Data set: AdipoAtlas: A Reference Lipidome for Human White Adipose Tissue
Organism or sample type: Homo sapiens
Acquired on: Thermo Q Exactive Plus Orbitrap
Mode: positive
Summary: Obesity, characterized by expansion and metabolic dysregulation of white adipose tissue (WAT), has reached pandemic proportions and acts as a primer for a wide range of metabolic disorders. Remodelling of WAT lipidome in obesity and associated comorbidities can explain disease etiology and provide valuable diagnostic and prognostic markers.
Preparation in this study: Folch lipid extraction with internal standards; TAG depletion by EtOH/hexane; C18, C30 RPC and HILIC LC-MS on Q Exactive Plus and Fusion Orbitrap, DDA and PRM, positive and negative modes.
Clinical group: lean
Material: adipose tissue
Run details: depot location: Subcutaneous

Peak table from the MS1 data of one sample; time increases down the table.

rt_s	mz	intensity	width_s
368	995.500	1.2e6	8
368	1034.360	1.2e6	4
368	993.009	1.1e6	7
368	639.015	1.0e6	9
368	749.992	9.1e5	10
368	842.602	8.4e5	8
368	676.005	8.4e5	8
368	980.025	8.2e5	6
368	1117.032	6.4e5	4
368	447.020	6.2e5	11
368	185.115	5.5e5	11
368	169.751	4.2e5	4
369	335.069	2.6e6	6
369	590.994	2.2e6	14
369	831.494	1.4e6	7
369	1007.360	1.3e6	3
369	667.988	1.2e6	10
369	1144.032	1.1e6	6
369	1089.363	9.3e5	6
369	186.969	4.7e5	11
369	499.075	1.7e6	5
369	258.054	1.5e6	14
369	220.167	1.3e6	7
369	899.593	1.3e6	8
369	678.982	1.2e6	9
369	754.009	8.2e5	5
369	758.008	6.3e5	4
369	1118.507	5.7e5	5
370	897.578	2.3e6	7
370	417.072	2.0e6	6
370	340.057	1.6e6	13
370	581.078	1.4e6	5
370	597.512	1.3e6	7
370	554.973	1.1e6	11
370	1036.502	9.4e5	9
370	1089.697	8.3e5	5
370	818.593	8.3e5	3
370	993.807	7.4e5	2
370	918.014	7.0e5	5
370	350.982	5.6e5	5
370	1171.534	2.7e6	7
370	912.995	2.5e6	9
370	762.520	1.1e6	7
370	654.959	1.1e6	10
370	1116.697	1.1e6	3
370	682.021	1.0e6	8
370	268.967	9.0e5	6
370	269.024	8.7e5	9
370	254.069	8.1e5	6
370	479.748	7.0e5	4
370	745.084	6.9e5	5
370	1060.581	6.2e5	7
370	457.233	5.8e5	5
370	419.992	5.6e5	5
370	910.799	5.2e5	4
370	799.010	4.4e5	4
371	871.994	2.4e6	11
371	708.489	2.0e6	11
371	502.981	1.6e6	10
371	1118.004	1.3e6	3
371	186.984	5.6e5	3
371	801.483	4.6e5	4
371	898.591	2.4e6	8
371	759.980	1.5e6	11
371	476.768	1.3e6	5
371	828.796	7.8e5	5
371	187.079	5.7e5	15
371	768.959	5.2e5	6
372	812.556	2.0e6	6
372	596.978	8.7e5	10
372	717.006	6.5e5	5
372	1142.584	5.4e5	5
372	901.971	5.3e5	5
372	572.966	4.9e5	6
372	935.503	3.6e5	10
372	894.559	1.3e6	6
372	852.550	9.2e5	7
372	979.581	7.6e5	8
372	942.614	6.3e5	8
372	209.102	6.0e5	8
372	301.141	5.7e5	6
372	809.960	5.7e5	7
373	802.572	1.5e6	6
373	856.789	8.1e5	5
373	472.256	7.9e5	4
373	501.259	7.9e5	12
373	733.785	7.8e5	4
373	408.960	6.1e5	8
373	446.956	5.4e5	5
373	637.980	5.4e5	7
373	501.995	3.9e5	4
373	854.567	1.7e6	6
373	514.989	1.2e6	7
373	187.003	9.3e5	5
373	774.786	7.6e5	5
373	550.975	6.3e5	9
373	979.794	5.3e5	3
373	1022.603	4.3e5	8
373	493.013	4.2e5	7
373	681.988	3.5e5	5
373	326.957	3.5e5	5
373	1018.572	3.1e5	4
373	694.987	3.0e5	7
374	938.585	2.5e6	5
374	940.601	2.2e6	8
374	187.001	1.0e6	6
374	936.569	9.5e5	5
374	468.971	7.6e5	7
374	353.976	7.1e5	5
374	392.989	6.5e5	4
374	763.992	6.1e5	7
374	1020.588	5.8e5	3
374	345.988	5.7e5	8
374	411.010	5.0e5	8
374	885.763	5.0e5	4
374	795.791	4.8e5	5
374	934.554	3.3e5	2
374	611.282	3.1e5	6
374	1034.565	2.6e6	5
374	1116.568	1.9e6	4
374	244.954	1.5e6	5
374	734.286	8.1e5	2
374	796.293	7.8e5	4
374	815.787	7.4e5	4
374	884.575	6.5e5	6
374	363.955	6.5e5	5
374	498.782	5.9e5	5
374	433.027	5.2e5	7
374	556.996	4.2e5	7
374	528.958	4.1e5	9
374	467.301	3.7e5	8
374	836.793	3.6e5	2
374	871.060	3.5e5	5
374	812.473	3.3e5	7
375	610.780	1.1e6	3
375	775.288	6.6e5	6
375	975.077	4.5e5	4
375	281.952	4.5e5	11
375	754.790	4.3e5	5
375	973.568	4.3e5	3
375	246.951	3.1e5	8
375	632.793	1.0e6	4
375	282.950	9.4e5	12
375	755.797	8.0e5	5
375	1158.579	5.8e5	5
375	246.923	3.4e5	4
375	789.057	2.9e5	4
376	953.566	1.6e6	6
376	631.786	7.2e5	6
376	955.080	5.9e5	5
376	891.564	4.3e5	4
376	263.985	4.1e5	11
376	1056.577	3.7e5	4
376	477.270	3.0e5	11
376	786.540	1.9e6	7
376	933.573	6.3e5	3
376	780.589	6.0e5	9
376	514.267	5.6e5	6
376	823.576	5.2e5	8
376	974.573	4.7e5	5
376	932.565	3.5e5	4
376	797.301	3.4e5	4
376	886.629	3.2e5	3
376	943.620	2.9e5	5
376	519.962	2.7e5	4
376	926.585	2.5e5	4
376	1015.069	2.4e5	3
377	994.572	2.3e6	6
377	1078.591	1.7e6	5
377	1076.576	1.1e6	6
377	1160.595	1.0e6	6
377	997.090	6.0e5	3
377	954.072	5.9e5	5
377	996.082	5.9e5	4
377	868.543	5.7e5	5
377	1159.583	5.6e5	6
377	838.303	4.8e5	4
377	851.570	4.6e5	2
377	1079.092	4.2e5	2
377	878.802	3.7e5	5
377	1037.084	3.5e5	3
377	239.978	3.3e5	14
377	799.521	2.6e5	10
377	299.009	2.5e5	6
377	847.601	2.5e5	6
377	809.560	7.1e5	5
377	914.079	6.6e5	5
377	956.088	6.6e5	4
377	511.790	4.8e5	6
377	499.283	3.6e5	8
377	844.076	3.4e5	5
377	173.078	2.6e5	13
377	199.949	2.4e5	10
378	158.027	2.6e6	5
378	787.544	9.9e5	7
378	844.581	9.5e5	5
378	509.312	8.7e5	6
378	247.004	7.5e5	15
378	164.921	5.9e5	8
378	892.066	5.8e5	4
378	830.060	5.8e5	5
378	874.085	5.7e5	5
378	873.077	5.1e5	6
378	913.071	4.7e5	5
378	425.279	3.1e5	4
378	1038.594	2.7e5	6
378	833.083	2.6e6	5
378	910.554	2.5e6	5
378	157.975	2.4e6	5
378	280.954	2.1e6	12
378	860.614	1.3e6	8
378	813.610	9.4e5	4
378	954.575	8.4e5	9
378	992.557	7.4e5	6
378	198.951	5.2e5	16
378	872.070	3.3e5	4
378	940.563	3.0e5	5
378	285.948	2.9e5	5
378	534.972	2.4e5	6
379	831.068	1.5e6	6
379	824.078	6.0e5	9
379	796.555	4.6e5	6
379	391.157	4.0e5	4
379	982.572	3.4e5	6
379	386.202	3.3e5	7
379	893.577	3.0e5	8
379	850.667	2.8e5	6
379	347.269	2.7e5	7
379	790.962	2.6e5	6
379	159.970	1.1e6	5
379	198.989	8.8e5	13
379	900.569	7.2e5	4
379	424.777	5.5e5	6
379	860.069	5.1e5	5
379	423.769	3.7e5	8
379	546.343	2.6e5	7
380	838.632	2.0e6	7
380	899.561	3.2e5	5
380	346.171	3.1e5	4
380	742.482	2.8e5	14
380	214.084	3.3e5	10
380	858.560	2.7e5	5
380	809.996	2.5e5	15
381	817.559	2.0e6	5
381	811.574	1.2e6	9
381	845.552	4.9e5	6
381	800.023	2.8e5	5
381	788.485	2.6e5	13
381	941.065	2.4e5	5
381	797.561	1.5e6	4
381	874.591	1.2e6	6
381	822.637	8.9e5	7
381	1050.560	8.3e5	5
381	184.073	5.6e5	4
381	844.619	5.3e5	6
381	956.592	4.5e5	8
381	859.568	4.0e5	5
381	825.590	3.6e5	7
381	887.055	3.6e5	5
381	860.573	3.6e5	4
381	669.353	3.3e5	3
381	1188.341	3.2e5	4
381	889.528	3.0e5	4
382	968.557	2.5e6	5
382	872.575	2.2e6	6
382	818.605	2.0e6	7
382	222.005	1.2e6	13
382	410.762	1.1e6	6
382	820.622	1.1e6	7
382	848.556	5.6e5	10
382	1132.564	4.9e5	4
382	880.537	4.9e5	5
382	195.640	3.8e5	5
382	927.555	3.7e5	3
382	531.334	3.1e5	7
382	846.634	3.0e5	8
383	159.970	1.6e6	5
383	741.479	8.3e5	10
383	884.538	7.1e5	5
383	804.044	4.9e5	4
383	814.093	3.5e5	4
383	1189.851	3.3e5	3
383	862.626	2.6e5	7
383	532.985	2.6e5	3
383	843.606	2.5e5	7
383	403.772	2.4e5	11
383	793.561	7.8e5	4
383	774.628	6.2e5	7
383	917.600	5.5e5	11
383	787.983	3.2e5	16
383	876.605	2.3e5	5
384	786.006	7.6e5	11
384	768.554	6.9e5	8
384	902.527	2.8e5	6
384	813.589	3.1e5	7
384	835.098	2.6e5	3
384	546.009	2.5e5	9
385	820.525	2.5e6	7
385	797.625	2.0e6	10
385	820.581	1.3e6	8
385	778.572	9.5e5	7
385	785.055	5.6e5	5
385	465.286	4.2e5	6
385	928.561	3.0e5	9
385	818.510	3.0e5	3
385	807.068	1.6e6	7
385	202.969	1.5e6	9
385	757.593	9.8e5	7
385	847.562	8.0e5	6
385	846.540	3.1e5	8
385	1190.860	2.7e5	6
385	849.560	2.5e5	10
386	158.012	8.6e5	17
386	821.084	8.0e5	8
386	785.558	7.0e5	5
386	787.573	6.5e5	4
386	214.095	4.0e5	28
387	800.078	6.4e5	9
387	252.045	5.8e5	8
387	474.793	5.7e5	8
387	230.248	4.3e5	5
387	214.084	4.2e5	11
387	888.570	2.2e6	5
387	756.590	2.0e6	8
387	846.559	1.2e6	7
387	848.575	9.9e5	6
387	801.619	6.7e5	7
387	390.764	5.0e5	4
387	798.629	4.9e5	10
387	782.549	3.6e5	3
387	1178.860	3.4e5	5
387	1177.349	2.9e5	3
387	789.085	2.7e5	7
388	740.558	2.3e6	11
388	808.076	2.0e6	5
388	780.531	2.0e6	5
388	787.071	1.2e6	6
388	411.769	6.9e5	7
388	762.541	6.8e5	5
388	413.279	5.4e5	6
388	884.569	5.3e5	6
388	972.588	5.2e5	5
388	906.559	4.6e5	4
388	904.543	3.6e5	4
388	776.520	3.5e5	6
388	1192.874	3.4e5	3
388	823.602	3.2e5	8
388	430.265	3.1e5	12
388	776.583	2.8e5	2
388	754.574	2.7e5	11
388	218.943	2.4e5	8
388	159.970	1.8e6	5
388	1178.356	4.9e5	4
388	815.560	2.6e5	6
388	850.085	2.5e5	3
388	882.553	2.5e5	7
389	809.083	2.3e6	5
389	797.589	1.6e6	6
389	799.604	8.4e5	7
389	752.557	2.8e5	9
389	1190.384	2.6e5	5
389	847.077	2.6e5	3
389	796.582	1.9e6	8
389	800.616	1.1e6	8
389	474.291	1.1e6	16
389	785.505	1.1e6	12
389	892.601	6.5e5	5
389	817.651	6.1e5	8
389	529.682	5.3e5	9
389	196.648	5.1e5	7
389	497.307	4.3e5	10
389	792.551	3.6e5	4
389	742.547	3.5e5	5
389	337.285	3.3e5	5
389	777.508	3.3e5	9
389	1166.356	2.7e5	3
389	166.052	2.7e5	10
389	183.062	2.6e5	15
389	196.899	2.6e5	6
389	196.144	2.5e5	6
389	176.983	2.4e5	16
389	907.562	2.3e5	7
390	803.558	3.8e5	7
390	805.068	3.5e5	7
390	487.791	2.9e5	3
390	1186.856	2.7e5	5
390	1168.877	2.4e5	4
390	793.558	4.7e5	6
390	773.561	3.1e5	6
391	794.566	2.3e6	6
391	786.570	1.7e6	5
391	738.540	1.6e6	7
391	816.648	1.4e6	7
391	797.084	1.3e6	6
391	412.777	1.2e6	8
391	775.605	1.0e6	4
391	786.563	9.9e5	6
391	784.077	8.6e5	6
391	826.573	8.5e5	6
391	730.574	7.4e5	6
